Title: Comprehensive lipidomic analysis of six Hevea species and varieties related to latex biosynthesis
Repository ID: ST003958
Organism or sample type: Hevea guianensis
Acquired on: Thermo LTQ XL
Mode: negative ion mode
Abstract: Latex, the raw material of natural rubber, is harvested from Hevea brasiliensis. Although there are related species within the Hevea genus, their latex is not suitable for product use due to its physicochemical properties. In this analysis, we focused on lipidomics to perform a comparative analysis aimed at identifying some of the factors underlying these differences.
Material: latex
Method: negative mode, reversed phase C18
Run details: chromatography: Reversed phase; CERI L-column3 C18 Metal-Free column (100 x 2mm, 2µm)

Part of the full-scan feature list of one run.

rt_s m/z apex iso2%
1021 715.2 3.7e3 -
1021 543.4 2.9e3 -
1022 233.1 4.4e3 -
1030 585.3 1.3e4 -
1030 767.5 4.4e3 -
1030 637.1 3.9e3 -
1036 250.2 2.7e3 -
1041 1254.8 1.6e4 -
1041 961.6 1.3e4 -
1041 915.6 1.0e4 -
1041 1227.7 9.2e3 -
1041 793.5 8.5e3 -
1041 1191.8 6.5e3 -
1041 969.6 5.7e3 -
1050 214.8 1.4e3 -
1061 671.5 4.5e3 -
1061 250.1 3.0e3 -
1065 803.6 7.6e3 -
1065 776.5 6.8e3 -
1065 778.5 2.1e3 -
1069 786.6 1.4e4 -
1069 697.5 1.3e4 -
1069 740.6 7.6e3 -
1073 485.3 4.3e3 -
1088 881.2 4.5e3 -
1089 715.2 3.1e3 -
1090 641.1 8.7e3 -
1090 806.2 3.3e3 -
1090 791.2 2.5e3 -
1094 249.1 1.6e4 -
1094 233.2 6.7e3 -
1099 702.5 1.2e4 -
1099 637.1 6.0e3 -
1099 697.5 4.7e3 -
1105 713.2 2.0e4 -
1108 795.6 8.9e3 -
1108 425.1 4.6e3 -
1112 1173.8 1.1e4 -
1112 250.2 3.6e3 -
1124 1175.8 9.7e4 -
1124 1221.8 7.5e4 -
1124 1238.8 3.2e4 -
1124 1211.8 2.8e4 -
1128 517.1 3.1e3 -
1141 699.5 1.3e4 -
1147 814.6 5.0e3 -
1152 501.1 1.2e4 -
1153 642.1 3.1e3 -
1157 882.2 3.2e3 -
1160 806.2 4.0e3 -
1160 250.1 2.6e3 -
1170 790.2 9.2e3 -
1175 667.5 4.4e3 -
1175 730.5 4.2e3 -
1175 806.2 3.0e3 -
1175 503.1 2.1e3 -
1177 1262.7 2.1e3 -
1179 249.1 1.6e4 -
1181 485.3 4.1e3 -
1181 295.1 2.9e3 -
1197 860.6 1.1e4 -
1197 850.6 6.4e3 -
1197 814.6 5.9e3 -
1197 701.5 5.1e3 -
1197 1146.0 2.8e3 -
1199 1129.3 7.5e3 -
1199 877.6 4.3e3 -
1205 791.2 3.1e3 -
1207 1190.6 1.9e3 -
1215 249.1 1.6e4 -
1216 485.3 4.9e3 -
1218 517.1 3.2e3 -
1228 1106.1 2.6e3 -
1230 891.7 3.8e3 -
1232 874.7 6.2e3 -
1232 642.1 3.2e3 -
1233 593.2 1.1e4 -
1233 864.6 4.0e3 -
1233 828.7 2.8e3 -
1233 503.1 2.6e3 -
1236 425.1 5.0e3 -
1244 1106.1 2.4e3 -
1244 1262.7 2.1e3 -
1250 250.1 2.6e3 -
1250 1163.0 1.8e3 -
1253 695.5 4.0e3 -
1260 715.2 2.7e3 -
1262 642.1 2.1e3 -
1266 905.7 1.2e4 -
1270 888.7 2.3e4 22
1270 878.6 1.4e4 -
1270 842.7 8.7e3 -
1270 956.7 5.8e3 -
1270 503.1 2.6e3 -
1286 737.6 3.9e3 -
1288 485.3 5.6e3 -
1288 887.7 2.9e3 -
1291 641.1 8.0e3 -
1291 860.6 3.6e3 -
1294 233.2 7.1e3 -
1294 870.7 6.6e3 -
1301 425.1 4.9e3 -
1301 892.7 4.6e3 -
1303 902.7 6.9e3 -
1306 249.1 1.8e4 -
1309 1001.3 2.8e3 -
1323 295.0 1.9e3 -
1325 593.2 1.3e4 -
1325 729.2 1.9e3 -
1329 791.2 6.2e3 -
1332 250.2 2.9e3 -
1336 916.7 7.4e3 -
1340 501.1 1.3e4 -
1343 924.7 7.8e3 -
1343 233.2 5.7e3 -
1346 485.3 5.0e3 -
1349 911.7 7.3e3 -
1363 745.6 5.0e3 -
1363 682.6 4.6e3 -
1365 718.6 4.7e3 -
1379 883.7 1.6e4 -
1379 642.1 2.7e3 -
1391 926.7 1.3e4 -
1395 883.2 3.0e3 -
1402 1146.0 3.2e3 -
1402 1077.3 2.2e3 -
1402 219.8 2.2e3 -
1402 503.1 2.1e3 -
1414 807.2 1.8e3 -
1423 885.7 2.3e4 -
1423 875.7 8.2e3 -
1423 791.2 5.2e3 -
1427 250.1 2.5e3 -
1440 928.7 2.5e4 -
1452 543.1 4.7e3 -
1458 886.7 4.1e3 -
1464 1031.8 3.8e3 -
1464 503.1 2.9e3 -
1467 1251.9 4.7e3 -
1467 250.2 2.5e3 -
1469 1058.8 3.8e3 -
1472 887.7 4.0e4 18
1476 877.7 1.2e4 -
1480 249.1 1.8e4 -
1489 1129.3 7.3e3 -
1489 791.2 5.0e3 -
1489 219.8 2.8e3 -
1500 789.2 3.0e4 -
1500 686.2 2.1e3 -
1503 1253.9 7.4e3 -
1505 641.1 6.7e3 -
1511 1059.8 6.1e3 -
1511 852.2 2.8e3 -
1511 250.2 2.7e3 -
1516 713.2 2.4e4 -
1516 1262.7 2.6e3 -
1520 926.2 2.4e3 -
1527 638.2 3.4e3 -
1531 1078.3 3.2e3 -
1534 882.2 7.8e3 -
1534 295.0 2.5e3 -
1538 1255.9 5.6e3 -
1550 1001.3 6.0e3 -
1554 729.2 2.5e3 -
1557 713.2 2.3e4 -
1557 425.1 5.5e3 -
1557 883.2 2.8e3 -
1560 852.2 2.3e3 -
1563 642.1 2.9e3 -
1563 543.0 2.4e3 -
1563 807.2 2.2e3 -
1569 1106.1 3.0e3 -
1574 1257.9 5.0e3 -
1581 233.2 7.1e3 -
1581 926.2 2.7e3 -
1581 503.1 2.0e3 -
1585 249.1 1.7e4 -
1589 250.1 2.3e3 -
1600 261.9 2.4e3 -
1607 543.1 4.9e3 -
1610 1122.3 3.5e3 -
1614 267.0 1.9e3 -
1618 208.4 1.4e3 -
1620 581.0 2.3e3 -
1650 637.1 6.8e3 -
1650 219.8 3.2e3 -
1654 791.2 4.7e3 -
1658 263.9 3.4e3 -
1658 250.2 2.7e3 -
1658 503.1 2.7e3 -
1661 641.1 5.4e3 -
1661 685.2 4.6e3 -
1674 729.2 1.9e3 -
1682 807.2 3.1e3 -
1685 1190.6 1.8e3 -
1688 250.1 2.8e3 -
1691 881.2 1.5e4 -
1695 715.2 4.2e3 -
1695 261.9 3.5e3 -
1714 944.2 2.5e3 -
